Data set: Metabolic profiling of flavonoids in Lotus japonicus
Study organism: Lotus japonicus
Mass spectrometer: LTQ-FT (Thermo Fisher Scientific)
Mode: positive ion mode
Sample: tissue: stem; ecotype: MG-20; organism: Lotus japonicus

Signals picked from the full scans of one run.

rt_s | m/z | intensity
2656 | 374.894 | 1.7e4
2656 | 224.185 | 1.1e4
2656 | 1015.326 | 9.7e3
2656 | 541.282 | 8.5e3
2656 | 537.674 | 7.3e3
2656 | 1103.337 | 5.4e3
2656 | 1120.684 | 4.3e3
2660 | 562.836 | 1.5e4
2660 | 783.453 | 1.5e4
2660 | 1124.743 | 1.3e4
2660 | 1253.615 | 1.2e4
2660 | 811.395 | 8.0e3
2660 | 559.352 | 6.7e3
2660 | 1125.612 | 6.7e3
2660 | 562.360 | 6.6e3
2660 | 1123.820 | 6.4e3
2660 | 270.141 | 4.3e3
2662 | 280.922 | 8.8e3
2662 | 1133.306 | 6.9e3
2665 | 216.557 | 2.6e4
2665 | 216.555 | 1.4e4
2665 | 367.570 | 4.8e3
2667 | 216.557 | 2.1e4
2667 | 1149.316 | 1.1e4
2667 | 1075.305 | 9.6e3
2667 | 207.159 | 8.2e3
2667 | 281.171 | 7.8e3
2670 | 377.042 | 2.8e4
2670 | 897.354 | 1.8e4
2670 | 697.308 | 1.8e4
2670 | 1063.345 | 1.3e4
2670 | 287.055 | 1.1e4
2670 | 551.847 | 8.2e3
2670 | 559.368 | 5.0e3
2673 | 378.030 | 2.5e4
2673 | 1441.707 | 2.1e4
2673 | 751.208 | 1.0e4
2673 | 316.149 | 9.9e3
2675 | 1261.660 | 2.5e4
2675 | 315.897 | 2.0e4
2675 | 681.760 | 1.8e4
2675 | 210.434 | 1.6e4
2675 | 210.433 | 1.2e4
2675 | 388.721 | 1.2e4
2675 | 632.276 | 8.8e3
2675 | 210.599 | 6.2e3
2675 | 271.183 | 4.5e3
2677 | 315.397 | 2.4e4
2677 | 673.273 | 2.2e4
2677 | 777.422 | 2.1e4
2677 | 1292.048 | 1.6e4
2677 | 315.393 | 1.5e4
2677 | 549.769 | 1.5e4
2677 | 1200.033 | 1.4e4
2677 | 658.256 | 1.3e4
2677 | 854.711 | 1.3e4
2677 | 761.448 | 1.2e4
2677 | 317.823 | 1.2e4
2677 | 210.431 | 1.1e4
2677 | 557.754 | 9.3e3
2677 | 642.274 | 8.8e3
2677 | 210.601 | 8.8e3
2677 | 367.238 | 8.1e3
2677 | 1262.438 | 7.6e3
2677 | 564.197 | 7.6e3
2680 | 379.039 | 2.8e4
2680 | 476.732 | 2.7e4
2680 | 1115.486 | 2.5e4
2680 | 1289.550 | 2.4e4
2680 | 550.271 | 2.4e4
2680 | 755.401 | 2.2e4
2680 | 557.765 | 2.2e4
2680 | 923.501 | 2.1e4
2680 | 1262.035 | 2.0e4
2680 | 1270.101 | 1.9e4
2680 | 1181.061 | 1.9e4
2680 | 641.786 | 1.6e4
2680 | 1440.707 | 1.6e4
2680 | 1110.667 | 1.6e4
2680 | 1299.535 | 1.6e4
2680 | 631.045 | 1.5e4
2680 | 630.816 | 1.4e4
2680 | 557.771 | 1.4e4
2680 | 1293.104 | 1.4e4
2680 | 636.542 | 1.3e4
2680 | 317.827 | 1.1e4
2680 | 1123.794 | 7.9e3
2680 | 315.656 | 7.2e3
2680 | 563.344 | 7.0e3
2682 | 374.900 | 1.7e4
2682 | 623.787 | 1.6e4
2682 | 791.400 | 1.4e4
2682 | 1266.070 | 1.2e4
2682 | 421.192 | 8.6e3
2682 | 953.521 | 8.5e3
2682 | 380.027 | 8.2e3
2682 | 395.711 | 7.6e3
2682 | 1261.716 | 7.5e3
2682 | 1261.399 | 7.0e3
2682 | 810.379 | 6.2e3
2682 | 317.829 | 5.7e3
2685 | 294.264 | 2.2e4
2685 | 1315.506 | 1.2e4
2685 | 1085.518 | 1.1e4
2687 | 647.272 | 2.6e4
2687 | 653.279 | 2.2e4
2687 | 467.192 | 1.7e4
2687 | 609.259 | 8.1e3
2687 | 727.281 | 7.6e3
2687 | 812.420 | 7.2e3
2687 | 367.567 | 6.7e3
2690 | 374.896 | 1.8e4
2690 | 472.671 | 1.0e4
2693 | 203.095 | 8.5e3
2693 | 551.341 | 7.3e3
2693 | 374.550 | 6.0e3
2693 | 203.092 | 5.7e3
2696 | 1124.744 | 1.2e4
2696 | 1105.710 | 7.4e3
2696 | 563.352 | 5.6e3
2696 | 281.173 | 5.5e3
2700 | 744.235 | 1.9e4
2700 | 643.262 | 1.6e4
2700 | 749.190 | 1.5e4
2700 | 1121.734 | 1.4e4
2700 | 943.526 | 9.5e3
2700 | 818.413 | 9.5e3
2700 | 457.207 | 9.1e3
2700 | 563.345 | 8.6e3
2700 | 224.186 | 8.2e3
2700 | 367.230 | 7.1e3
2700 | 1102.632 | 6.8e3
2700 | 224.734 | 5.6e3
2700 | 1123.456 | 4.4e3
2703 | 1251.638 | 2.5e4
2703 | 1269.552 | 2.0e4
2703 | 635.279 | 1.2e4
2703 | 1250.580 | 1.0e4
2703 | 623.776 | 9.5e3
2703 | 236.184 | 7.3e3
2703 | 1101.758 | 5.7e3
2706 | 405.709 | 8.2e3
2706 | 315.170 | 7.3e3
2706 | 229.141 | 7.1e3
2706 | 305.145 | 6.7e3
2706 | 315.173 | 6.2e3
2706 | 945.452 | 5.3e3
2706 | 813.442 | 4.2e3
2709 | 472.748 | 2.0e4
2709 | 473.255 | 1.8e4
2709 | 315.166 | 8.3e3
2709 | 483.744 | 4.1e3
2712 | 270.138 | 4.7e3
2716 | 1323.623 | 1.7e4
2716 | 559.362 | 1.0e4
2716 | 378.045 | 4.4e3
2716 | 1124.573 | 3.7e3
2719 | 558.267 | 1.3e4
2723 | 271.185 | 1.3e4
2723 | 1115.483 | 6.8e3
2726 | 1133.348 | 1.0e4
2726 | 1045.335 | 6.0e3
2726 | 1137.511 | 5.5e3
2729 | 1128.394 | 1.8e4
2729 | 1243.539 | 9.3e3
2729 | 408.223 | 7.8e3
2729 | 1061.330 | 6.7e3
2733 | 376.033 | 2.4e4
2733 | 1075.346 | 1.3e4
2733 | 897.283 | 9.6e3
2733 | 281.173 | 5.2e3
2733 | 1102.632 | 4.9e3
2737 | 957.506 | 2.7e4
2737 | 378.031 | 2.6e4
2737 | 304.641 | 2.5e4
2737 | 250.209 | 1.0e4
2737 | 552.355 | 8.9e3
2737 | 367.572 | 3.6e3
2741 | 1119.560 | 2.0e4
2741 | 973.503 | 2.0e4
2741 | 1251.548 | 1.9e4
2741 | 541.282 | 1.4e4
2741 | 391.285 | 7.5e3
2741 | 224.735 | 6.5e3
2741 | 1123.811 | 5.9e3
2741 | 496.230 | 5.3e3
2744 | 759.284 | 2.3e4
2744 | 501.195 | 2.2e4
2744 | 479.213 | 2.1e4
2744 | 625.803 | 1.4e4
2744 | 685.402 | 1.1e4
2744 | 695.220 | 1.1e4
2744 | 625.792 | 8.5e3
2748 | 937.480 | 2.2e4
2748 | 870.361 | 1.6e4
2748 | 236.184 | 6.9e3
2752 | 1237.588 | 1.6e4
2752 | 721.235 | 1.2e4
2752 | 207.159 | 7.5e3
2752 | 559.351 | 6.2e3
